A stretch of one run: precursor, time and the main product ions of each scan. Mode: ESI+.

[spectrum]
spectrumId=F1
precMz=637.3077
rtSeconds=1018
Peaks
83.0499[0.055];
147.1183[0.333];
260.9934[0.159];
337.0243[0.398];
393.0883[0.571];
637.3041[1.000]

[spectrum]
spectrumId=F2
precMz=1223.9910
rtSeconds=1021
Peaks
423.3240[1.000];
424.3274[0.262];
441.3343[0.147];
823.6544[0.303]

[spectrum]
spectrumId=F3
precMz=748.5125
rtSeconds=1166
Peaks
99.0810[0.054];
119.0865[0.345];
746.0331[0.282];
748.5101[1.000]

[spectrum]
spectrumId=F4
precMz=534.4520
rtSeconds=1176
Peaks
81.0337[0.034];
237.2226[0.084];
270.2431[0.137];
279.2328[0.703];
534.4479[1.000]

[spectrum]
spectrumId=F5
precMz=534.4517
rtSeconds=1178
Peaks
81.0337[0.026];
95.0862[0.019];
270.2439[0.117];
279.2319[0.339];
534.4471[1.000]

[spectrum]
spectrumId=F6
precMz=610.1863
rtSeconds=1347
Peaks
73.0470[0.758];
147.0665[0.415];
149.0459[0.361];
167.0573[0.055];
221.0853[0.550];
239.0961[0.296];
267.0002[0.458];
281.0525[0.422];
285.0110[0.387];
299.0626[0.324];
355.0710[1.000];
400.9863[0.161];
418.9949[0.069];
577.1246[0.034];
610.1825[0.663]

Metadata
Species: Burkholderia cenocepacia
MS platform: impact II
Dose: 30 uM
Strain: C5424
Medium: SCFM2
Time: 24 h
Extract: ethyl acetate liquid-liquid
Dataset: Burkholderia trimethoprim SCFM2vsLB
